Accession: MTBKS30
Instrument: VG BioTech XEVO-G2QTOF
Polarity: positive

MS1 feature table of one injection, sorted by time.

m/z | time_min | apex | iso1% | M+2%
375.222 | 12.40 | 1.3e2 | - | -
225.168 | 12.41 | 2.4e2 | - | -
525.221 | 12.41 | 2.2e2 | - | -
191.960 | 12.41 | 1.6e2 | - | -
236.967 | 12.42 | 3.8e2 | - | -
236.144 | 12.42 | 3.6e2 | - | -
170.095 | 12.42 | 2.2e2 | - | -
130.122 | 12.42 | 1.6e2 | - | -
413.173 | 12.42 | 1.2e2 | - | -
809.537 | 12.42 | 1.2e2 | - | -
139.914 | 12.43 | 1.6e2 | - | -
242.286 | 12.44 | 2.9e2 | - | -
141.139 | 12.44 | 1.4e2 | - | -
128.102 | 12.44 | 1.3e2 | - | -
149.024 | 12.44 | 1.2e2 | - | -
171.149 | 12.47 | 4.0e2 | - | -
207.158 | 12.47 | 3.2e2 | - | -
86.079 | 12.47 | 1.3e2 | - | -
229.142 | 12.47 | 1.3e2 | - | -
154.991 | 12.47 | 1.2e2 | - | -
731.145 | 12.48 | 1.8e2 | - | -
275.989 | 12.48 | 1.5e2 | - | -
381.162 | 12.49 | 2.2e2 | - | -
560.080 | 12.49 | 1.6e2 | - | -
228.267 | 12.49 | 1.2e2 | - | -
363.153 | 12.51 | 2.2e2 | - | -
338.339 | 12.51 | 1.6e2 | - | -
235.137 | 12.51 | 1.6e2 | - | -
199.182 | 12.51 | 1.3e2 | - | -
537.159 | 12.52 | 2.3e2 | - | -
331.155 | 12.52 | 1.9e2 | - | -
391.282 | 12.52 | 1.7e2 | - | -
537.172 | 12.53 | 3.2e2 | - | -
367.194 | 12.53 | 3.2e2 | - | -
365.170 | 12.53 | 3.1e2 | - | -
235.182 | 12.53 | 1.8e2 | - | -
109.024 | 12.53 | 1.7e2 | - | -
705.143 | 12.53 | 1.6e2 | - | -
565.163 | 12.53 | 1.6e2 | - | -
170.095 | 12.54 | 1.5e2 | - | -
171.152 | 12.55 | 2.7e2 | - | -
290.148 | 12.55 | 2.2e2 | - | -
284.329 | 12.55 | 2.1e2 | - | -
129.068 | 12.55 | 1.8e2 | - | -
170.990 | 12.55 | 1.4e2 | - | -
122.927 | 12.55 | 1.3e2 | - | -
354.404 | 12.56 | 3.6e2 | - | -
233.086 | 12.56 | 1.7e2 | - | -
367.188 | 12.57 | 3.3e2 | - | -
110.521 | 12.57 | 2.3e2 | - | -
519.292 | 12.57 | 1.8e2 | - | -
399.189 | 12.57 | 1.8e2 | - | -
428.991 | 12.57 | 1.5e2 | - | -
536.156 | 12.58 | 2.8e2 | - | -
207.163 | 12.58 | 2.8e2 | - | -
233.079 | 12.58 | 2.8e2 | - | -
182.188 | 12.58 | 2.5e2 | - | -
180.987 | 12.58 | 2.0e2 | - | -
103.131 | 12.58 | 2.0e2 | - | -
279.092 | 12.58 | 2.0e2 | - | -
517.299 | 12.58 | 1.6e2 | - | -
200.996 | 12.58 | 1.4e2 | - | -
369.204 | 12.58 | 1.2e2 | - | -
138.995 | 12.61 | 2.9e2 | - | -
240.156 | 12.61 | 1.7e2 | - | -
170.091 | 12.61 | 1.4e2 | - | -
255.155 | 12.61 | 1.4e2 | - | -
336.049 | 12.61 | 1.3e2 | - | -
98.513 | 12.61 | 1.2e2 | - | -
275.997 | 12.61 | 1.1e2 | - | -
111.093 | 12.63 | 1.5e2 | - | -
237.152 | 12.63 | 1.5e2 | - | -
254.152 | 12.64 | 4.2e2 | - | -
236.142 | 12.64 | 3.6e2 | - | -
349.188 | 12.64 | 2.6e2 | - | -
381.168 | 12.64 | 2.1e2 | - | -
103.955 | 12.64 | 1.9e2 | - | -
251.189 | 12.64 | 1.8e2 | - | -
367.183 | 12.65 | 2.3e2 | - | -
182.192 | 12.65 | 1.9e2 | - | -
251.181 | 12.65 | 1.9e2 | - | -
225.170 | 12.65 | 1.9e2 | - | -
129.065 | 12.65 | 1.8e2 | - | -
116.107 | 12.65 | 1.6e2 | - | -
565.143 | 12.66 | 2.1e2 | - | -
347.183 | 12.66 | 1.8e2 | - | -
611.348 | 12.66 | 1.3e2 | - | -
517.307 | 12.66 | 1.2e2 | - | -
180.990 | 12.67 | 2.3e2 | - | -
171.150 | 12.68 | 4.2e2 | - | -
277.110 | 12.68 | 1.8e2 | - | -
184.130 | 12.68 | 1.6e2 | - | -
151.090 | 12.68 | 1.4e2 | - | -
275.120 | 12.68 | 1.4e2 | - | -
525.241 | 12.68 | 1.3e2 | - | -
413.171 | 12.68 | 1.3e2 | - | -
853.581 | 12.68 | 1.2e2 | - | -
88.076 | 12.68 | 1.1e2 | - | -
187.128 | 12.69 | 1.4e2 | - | -
183.987 | 12.70 | 3.2e2 | - | -
